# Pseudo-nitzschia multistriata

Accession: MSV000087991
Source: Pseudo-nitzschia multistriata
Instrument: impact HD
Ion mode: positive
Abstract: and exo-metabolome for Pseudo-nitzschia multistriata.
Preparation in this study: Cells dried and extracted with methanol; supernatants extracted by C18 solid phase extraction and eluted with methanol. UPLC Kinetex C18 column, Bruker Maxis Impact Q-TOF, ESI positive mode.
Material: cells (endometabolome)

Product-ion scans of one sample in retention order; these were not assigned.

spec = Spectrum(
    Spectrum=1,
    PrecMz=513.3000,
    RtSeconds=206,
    mz=np.array([513.3014, 511.2898, 457.2656, 412.1469, 314.1526, 263.2259, 185.0157, 184.0501, 161.0679, 123.0494]),
    intensity=np.array([1.00, 0.07, 0.04, 0.04, 0.09, 0.06, 0.04, 0.20, 0.05, 0.10])
)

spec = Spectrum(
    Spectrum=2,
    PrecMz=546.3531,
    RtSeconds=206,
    mz=np.array([544.3348, 486.2623, 485.2591, 451.1770, 339.2837, 278.1739, 258.0918, 185.0548, 184.0500, 146.9524, 132.0727, 131.0581, 124.9688, 108.0559, 104.0730, 86.0588]),
    intensity=np.array([0.04, 0.09, 0.18, 0.02, 0.05, 0.04, 0.02, 0.07, 1.00, 0.05, 0.02, 0.02, 0.10, 0.02, 0.14, 0.05])
)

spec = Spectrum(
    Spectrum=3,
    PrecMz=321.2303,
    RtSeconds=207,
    mz=np.array([321.2309, 303.2213, 152.0880, 151.0845, 149.0689, 147.0888, 137.0669, 135.0872, 135.0510, 133.0719, 123.0482, 122.0416, 121.0677, 119.0527, 109.0691, 109.0312, 107.0519, 105.0358, 95.0514, 93.0347, 83.0475, 81.0326]),
    intensity=np.array([0.45, 0.05, 0.07, 1.00, 0.07, 0.05, 0.07, 0.05, 0.23, 0.07, 0.08, 0.06, 0.06, 0.04, 0.07, 0.09, 0.04, 0.05, 0.08, 0.04, 0.04, 0.04])
)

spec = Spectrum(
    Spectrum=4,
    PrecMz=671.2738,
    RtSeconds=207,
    mz=np.array([671.2660, 642.2692, 641.2607, 639.2776, 624.2431, 623.2406, 622.2153, 621.2333, 609.2380, 607.2545, 595.2538, 591.2260, 581.2443, 565.2424, 563.2260, 553.2391, 549.2122, 536.2336, 458.1671, 253.1185, 184.0504, 149.0683]),
    intensity=np.array([0.08, 0.22, 0.59, 0.13, 0.10, 0.09, 0.12, 0.08, 0.10, 0.07, 0.09, 0.07, 0.08, 0.13, 0.13, 0.08, 0.07, 0.08, 0.23, 0.11, 1.00, 0.21])
)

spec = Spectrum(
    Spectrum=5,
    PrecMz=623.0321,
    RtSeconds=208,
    mz=np.array([623.0312, 559.0203, 558.0167, 541.0049, 540.0026, 478.9818, 477.9836, 475.9888, 455.9833, 415.9653, 413.9679, 395.9556, 393.9617, 351.9496, 349.9510, 331.9429, 329.9428, 292.9086, 291.9268, 290.9115, 289.9274, 245.9189]),
    intensity=np.array([1.00, 0.05, 0.36, 0.13, 0.86, 0.05, 0.42, 0.25, 0.17, 0.13, 0.11, 0.05, 0.23, 0.09, 0.06, 0.10, 0.04, 0.04, 0.04, 0.05, 0.05, 0.05])
)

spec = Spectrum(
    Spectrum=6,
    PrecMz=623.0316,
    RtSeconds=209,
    mz=np.array([623.0309, 609.2704, 608.2533, 607.2566, 593.2368, 576.2263, 575.2278, 558.0152, 541.0019, 540.0030, 478.9831, 477.9860, 475.9876, 457.9790, 455.9829, 415.9652, 413.9694, 393.9626, 373.9542, 351.9499, 331.9419, 289.9290]),
    intensity=np.array([1.00, 0.04, 0.08, 0.15, 0.14, 0.09, 0.16, 0.36, 0.09, 0.84, 0.04, 0.30, 0.17, 0.06, 0.18, 0.11, 0.14, 0.18, 0.05, 0.07, 0.12, 0.06])
)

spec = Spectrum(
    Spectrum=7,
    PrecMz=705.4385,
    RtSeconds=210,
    mz=np.array([702.4857, 674.2911, 673.2767, 670.2645, 616.2502, 615.2472, 611.2490, 601.2292, 599.1467, 598.1470, 585.2188, 584.2169, 583.2189, 556.2282, 555.2230, 297.1105, 279.0988, 253.1174, 185.0529, 184.0505, 149.0688, 109.0679]),
    intensity=np.array([0.10, 0.07, 0.08, 0.08, 0.14, 0.31, 0.09, 0.07, 0.13, 0.16, 0.08, 0.22, 0.48, 0.08, 0.14, 0.07, 0.08, 0.20, 0.09, 1.00, 0.29, 0.07])
)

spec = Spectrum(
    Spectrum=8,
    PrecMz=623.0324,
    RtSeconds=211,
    mz=np.array([623.0323, 559.0154, 558.0162, 541.0089, 540.0040, 478.9813, 477.9832, 475.9883, 457.9795, 455.9819, 415.9671, 413.9653, 393.9627, 351.9488, 349.9580, 331.9418, 329.9485, 290.9108, 289.9304, 274.9186, 269.9207, 184.0480]),
    intensity=np.array([0.96, 0.04, 0.37, 0.14, 1.00, 0.05, 0.36, 0.21, 0.06, 0.18, 0.12, 0.12, 0.20, 0.11, 0.04, 0.12, 0.05, 0.05, 0.07, 0.04, 0.05, 0.06])
)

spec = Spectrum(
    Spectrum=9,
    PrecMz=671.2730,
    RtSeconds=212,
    mz=np.array([643.2679, 642.2641, 641.2610, 623.2485, 614.2670, 613.2657, 582.2410, 581.2390, 563.2268, 554.2488, 553.2420, 549.2113, 521.2153, 493.2125, 492.2079, 432.1842, 405.1923, 404.1879, 253.1176, 184.0495, 149.0685, 109.0677]),
    intensity=np.array([0.08, 0.35, 1.00, 0.10, 0.18, 0.46, 0.14, 0.45, 0.12, 0.13, 0.11, 0.26, 0.09, 0.10, 0.24, 0.12, 0.10, 0.31, 0.13, 0.18, 0.18, 0.08])
)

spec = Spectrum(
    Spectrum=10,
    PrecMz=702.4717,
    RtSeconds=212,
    mz=np.array([702.4739, 685.2911, 667.2756, 656.2596, 655.2792, 637.2532, 635.2465, 625.2750, 595.2454, 595.1634, 581.2731, 580.2696, 579.2582, 575.2355, 551.2234, 281.1159, 253.1161, 197.1103, 185.0544, 184.0498, 149.0678, 109.0692]),
    intensity=np.array([0.04, 0.06, 0.03, 0.05, 0.05, 0.06, 0.06, 0.04, 0.03, 0.04, 0.05, 0.12, 0.06, 0.04, 0.05, 0.07, 0.04, 0.03, 0.09, 1.00, 0.13, 0.04])
)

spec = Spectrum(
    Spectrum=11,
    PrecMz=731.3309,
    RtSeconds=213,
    mz=np.array([700.3089, 699.3011, 673.2925, 669.2784, 668.2767, 667.2786, 642.2615, 641.2639, 636.2523, 635.2526, 614.2706, 613.2673, 609.2615, 607.2565, 582.2716, 581.2705, 580.2667, 579.2634, 565.2466, 548.2343, 492.2147, 184.0508]),
    intensity=np.array([0.07, 0.11, 0.12, 0.07, 0.15, 0.35, 0.11, 0.22, 0.10, 0.26, 0.06, 0.13, 0.07, 0.15, 0.09, 0.37, 1.00, 0.09, 0.08, 0.07, 0.06, 0.51])
)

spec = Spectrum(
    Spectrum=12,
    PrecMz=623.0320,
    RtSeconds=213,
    mz=np.array([623.0321, 620.2202, 591.2233, 577.2360, 576.2317, 563.2206, 558.0161, 547.2299, 544.2018, 543.2009, 541.0068, 540.0018, 477.9859, 475.9881, 457.9789, 455.9843, 415.9659, 413.9687, 393.9597, 351.9509, 331.9434, 290.9149]),
    intensity=np.array([1.00, 0.11, 0.15, 0.08, 0.12, 0.08, 0.36, 0.08, 0.12, 0.07, 0.11, 0.97, 0.31, 0.21, 0.08, 0.18, 0.15, 0.13, 0.24, 0.10, 0.11, 0.07])
)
